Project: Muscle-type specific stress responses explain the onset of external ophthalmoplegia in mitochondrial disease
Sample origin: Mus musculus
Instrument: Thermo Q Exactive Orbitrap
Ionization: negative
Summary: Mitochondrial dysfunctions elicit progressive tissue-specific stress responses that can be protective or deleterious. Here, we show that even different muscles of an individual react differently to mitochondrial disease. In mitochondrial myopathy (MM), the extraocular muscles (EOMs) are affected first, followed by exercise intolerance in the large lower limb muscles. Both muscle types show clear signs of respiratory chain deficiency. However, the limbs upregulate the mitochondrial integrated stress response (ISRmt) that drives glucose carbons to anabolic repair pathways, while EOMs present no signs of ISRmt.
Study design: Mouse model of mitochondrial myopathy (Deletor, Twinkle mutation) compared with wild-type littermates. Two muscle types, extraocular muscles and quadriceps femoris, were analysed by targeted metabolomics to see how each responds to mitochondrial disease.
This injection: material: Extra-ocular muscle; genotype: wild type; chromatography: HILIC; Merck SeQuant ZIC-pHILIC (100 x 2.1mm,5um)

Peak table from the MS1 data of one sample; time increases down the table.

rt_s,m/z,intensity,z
1043,110.073,3.3e5,-
1043,91.649,2.3e5,-
1047,134.961,3.5e5,-
1049,60.988,2.4e6,-
1051,85.030,3.4e5,-
1052,103.015,2.1e5,-
1055,61.005,3.0e6,-
1055,60.998,1.4e6,-
1055,59.985,2.6e5,-
1057,61.006,6.7e6,-
1062,134.961,2.5e5,-
1063,179.056,2.6e5,-
1066,194.946,3.6e5,-
1068,87.045,1.7e5,-
1072,60.930,3.0e5,-
1072,60.968,2.8e5,-
1072,59.997,2.8e5,-
1073,129.092,2.6e5,-
1075,117.020,2.3e5,-
1078,60.980,4.4e6,-
1080,60.988,2.6e6,-
1081,103.015,2.3e5,-
1083,91.649,1.9e5,-
1085,116.960,2.3e5,-
1087,156.013,4.4e5,-
1089,110.073,3.2e5,-
1091,116.072,3.1e5,-
1097,94.981,9.0e5,-
1097,98.967,2.3e5,-
1098,227.202,2.1e5,-
1099,256.236,3.5e5,-
1100,91.649,1.5e5,-
1101,75.009,3.3e5,-
1103,152.927,2.8e5,-
1103,102.056,2.6e5,-
1103,103.015,2.5e5,-
1104,87.045,2.6e5,-
1107,60.980,3.5e6,-
1107,60.998,2.0e6,-
1107,101.025,2.7e5,-
1109,60.999,1.5e6,-
1109,136.949,1.7e5,-
1113,59.997,3.1e5,-
1113,237.124,3.0e5,-
1113,87.045,2.3e5,-
1116,61.012,3.8e5,-
1116,115.040,3.8e5,-
1116,91.649,1.9e5,-
1117,60.968,2.9e5,-
1117,179.056,2.5e5,-
1122,60.998,2.2e6,-
1122,59.985,3.2e5,-
1124,117.020,2.1e5,-
1125,61.006,6.2e6,-
1125,102.056,2.5e5,-
1128,85.030,3.4e5,-
1130,152.927,2.5e5,-
1130,71.014,2.0e5,-
1130,103.040,1.9e5,-
1131,60.996,2.4e6,-
1133,179.056,2.5e5,-
1139,60.988,1.7e6,-
1139,74.025,2.5e5,-
1142,78.959,2.3e5,-
1143,213.078,2.3e5,-
1147,60.021,3.3e5,-
1147,91.649,1.7e5,-
1148,60.981,3.2e6,-
1148,227.202,2.3e5,-
1149,61.006,5.8e6,-
1149,60.999,1.4e6,-
1150,117.020,2.6e5,-
1151,78.959,2.6e5,-
1151,179.056,1.9e5,-
1151,59.025,1.6e5,-
1153,75.009,3.8e5,-
1154,110.073,2.2e5,-
1155,101.025,2.5e5,-
1155,56.996,1.9e5,-
1156,59.997,2.2e5,-
1156,74.025,2.1e5,-
1159,60.930,3.4e5,-
1160,60.998,1.7e6,-
1162,59.985,2.5e5,-
1163,60.996,3.4e6,-
1164,60.988,2.0e6,-
1164,116.960,2.1e5,-
1164,136.950,1.8e5,-
1166,103.015,2.3e5,-
1169,60.955,2.9e5,-
1172,60.998,2.1e6,-
1173,60.981,4.4e6,-
1178,129.092,1.7e5,-
1179,213.078,2.3e5,-
1180,74.025,2.7e5,-
1181,60.989,1.5e6,-
1181,101.025,3.6e5,-
1181,60.008,3.0e5,-
1182,120.972,3.0e5,-
1182,86.025,2.4e5,-
1184,156.012,3.9e5,-
1185,61.006,4.7e6,-
1185,237.124,4.5e5,-
1186,134.961,3.5e5,-
1187,87.045,2.1e5,-
1193,120.972,3.3e5,-
1194,61.006,6.6e6,-
1194,74.025,2.7e5,-
1195,61.005,5.0e6,-
1195,60.988,1.6e6,-
1198,103.015,2.9e5,-
1199,59.997,2.8e5,-
1200,129.092,2.3e5,-
1200,143.071,1.9e5,-
1201,237.124,3.5e5,-
1204,74.994,6.7e5,-
1204,101.025,2.8e5,-
1206,60.998,1.5e6,-
1207,60.980,3.0e6,-
1210,60.981,5.7e6,-
1210,90.028,5.4e5,-
1211,116.960,2.3e5,-
1213,59.985,2.8e5,-
1217,78.959,2.0e5,-
1220,87.045,2.1e5,-
1222,94.993,8.3e5,-
1223,61.006,6.1e6,-
1223,148.962,2.2e5,-
1225,60.988,2.0e6,-
1226,61.005,5.6e6,-
1226,103.015,2.7e5,-
1226,117.020,1.9e5,-
1229,100.986,3.1e5,-
1230,60.988,1.9e6,-
1232,60.998,1.6e6,-
1235,60.988,1.4e6,-
1236,102.056,3.2e5,-
1236,233.154,1.8e5,-
1238,90.972,1.2e6,-
1243,256.236,1.8e5,-
1244,284.267,3.2e5,-
1245,75.009,3.9e5,-
1247,59.025,1.9e5,-
1247,98.967,1.5e5,-
1248,179.056,2.3e5,-
1249,213.078,3.2e5,-
1254,74.025,2.3e5,-
1255,103.015,3.2e5,-
1259,87.045,2.5e5,-
1259,60.022,2.0e5,-
1260,60.997,1.5e6,-
1260,114.056,1.9e5,-
1262,91.022,1.8e6,-
1263,156.943,2.5e5,-
1264,134.961,3.0e5,-
1267,85.030,3.4e5,-
1267,100.986,3.0e5,-
1267,213.078,2.3e5,-
1268,74.994,6.4e5,-
1269,59.025,1.5e5,-
1272,86.025,2.1e5,-
1276,60.988,1.7e6,-
1278,213.078,2.6e5,-
1284,74.025,2.5e5,-
1285,100.986,3.0e5,-
1290,60.980,4.0e6,-
1290,60.942,7.1e5,-
1293,61.988,2.0e6,-
1295,213.078,2.7e5,-
1298,60.987,1.2e6,-
1298,205.160,4.2e5,-
1299,60.997,2.0e6,-
1302,165.041,2.9e5,-
1304,75.009,3.1e5,-
1306,60.999,1.2e6,-
1306,117.020,2.2e5,-
1308,61.006,4.9e6,-
1308,239.059,2.8e5,-
1311,165.041,3.2e5,-
1313,62.013,3.0e5,-
1315,87.045,2.7e5,-
1317,72.009,2.2e5,-
1318,166.054,1.1e6,-
1319,227.201,2.8e5,-
1321,98.949,9.9e5,-
1322,61.006,6.2e6,-
1322,60.988,2.3e6,-
1322,60.998,2.0e6,-
1323,91.649,2.0e5,-
1324,213.078,3.2e5,-
1326,59.014,2.4e6,-
1326,94.981,2.2e6,-
1327,100.946,3.5e5,-
1327,165.041,3.0e5,-
1327,61.057,2.8e5,-
1327,102.056,2.4e5,-
1328,129.092,2.3e5,-
1332,135.945,6.0e5,-
1332,171.139,4.2e5,-
1334,62.013,4.4e5,-
